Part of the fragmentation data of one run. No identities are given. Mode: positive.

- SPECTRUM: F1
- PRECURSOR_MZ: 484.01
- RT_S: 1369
#m/z, I
341.45, 15
409.95, 15
464.96, 5
465.59, 7
466.20, 100
474.53, 15
482.14, 8
//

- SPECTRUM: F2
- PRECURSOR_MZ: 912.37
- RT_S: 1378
#m/z, I
504.33, 20
521.60, 36
522.23, 100
535.60, 28
536.56, 5
539.43, 41
552.25, 5
553.57, 65
567.02, 4
670.12, 4
717.33, 7
782.18, 32
800.17, 54
//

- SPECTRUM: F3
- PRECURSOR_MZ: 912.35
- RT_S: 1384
#m/z, I
504.34, 20
521.57, 23
522.19, 100
535.71, 28
536.70, 5
538.51, 6
539.39, 28
552.40, 10
553.09, 15
553.69, 67
567.34, 4
717.33, 6
782.18, 24
800.20, 69
//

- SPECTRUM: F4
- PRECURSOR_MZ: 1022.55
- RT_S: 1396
#m/z, I
518.64, 50
521.12, 68
986.30, 100
1004.38, 89
1022.44, 98
//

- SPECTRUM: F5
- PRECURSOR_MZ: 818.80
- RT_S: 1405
#m/z, I
346.00, 20
434.98, 5
449.25, 21
460.09, 8
501.79, 12
531.46, 14
550.05, 47
575.03, 34
610.24, 27
611.68, 16
630.06, 100
635.01, 15
655.01, 40
659.17, 60
679.08, 60
692.04, 5
774.86, 14
804.08, 46
818.47, 24
//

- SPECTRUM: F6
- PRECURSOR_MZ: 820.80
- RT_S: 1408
#m/z, I
507.21, 31
521.55, 100
522.22, 52
523.21, 11
546.11, 14
553.44, 14
575.40, 30
688.09, 5
711.34, 12
720.48, 26
820.66, 31
//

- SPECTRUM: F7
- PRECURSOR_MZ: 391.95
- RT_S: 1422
#m/z, I
149.02, 100
163.01, 4
166.74, 61
180.61, 8
259.84, 5
260.56, 15
278.70, 83
//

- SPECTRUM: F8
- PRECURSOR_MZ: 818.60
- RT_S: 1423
#m/z, I
298.52, 47
351.32, 29
367.47, 82
386.06, 24
416.89, 45
475.12, 47
476.04, 21
493.30, 14
502.42, 18
506.19, 5
507.13, 25
522.10, 27
563.09, 6
588.13, 8
630.84, 11
642.97, 31
734.42, 25
745.50, 100
754.12, 4
782.24, 23
783.52, 17
785.75, 23
800.60, 4
801.53, 42
//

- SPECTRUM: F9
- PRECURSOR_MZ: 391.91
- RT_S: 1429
#m/z, I
149.00, 100
166.77, 51
180.61, 4
260.53, 17
278.70, 73
//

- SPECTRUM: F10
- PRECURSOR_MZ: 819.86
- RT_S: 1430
#m/z, I
351.53, 57
446.54, 30
458.62, 24
473.84, 4
475.82, 42
493.15, 14
504.59, 54
545.19, 29
557.25, 60
562.21, 12
572.88, 14
604.09, 15
607.29, 21
624.28, 23
690.94, 28
713.27, 52
715.35, 11
719.42, 10
745.30, 11
755.22, 39
756.52, 10
767.14, 50
772.20, 46
773.32, 20
780.68, 100
783.12, 7
784.39, 47
788.09, 31
801.00, 10
810.27, 29
817.97, 16
//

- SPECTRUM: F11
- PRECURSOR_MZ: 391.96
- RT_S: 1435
#m/z, I
149.00, 100
162.98, 4
166.76, 44
260.36, 14
278.73, 57
//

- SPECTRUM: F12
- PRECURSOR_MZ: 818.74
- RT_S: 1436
#m/z, I
278.23, 100
351.18, 39
380.84, 51
474.93, 7
475.95, 54
492.18, 94
493.60, 26
505.05, 18
506.26, 43
507.53, 23
534.14, 36
544.04, 76
602.60, 69
620.51, 20
718.08, 95
756.80, 12
760.45, 26
772.40, 57
787.68, 15
//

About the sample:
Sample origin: Pseudomonas aeruginosa
MS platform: LCQ Advantage
Treatment: taurolithocholic acid (TLCA)
Strain: PA14
Project: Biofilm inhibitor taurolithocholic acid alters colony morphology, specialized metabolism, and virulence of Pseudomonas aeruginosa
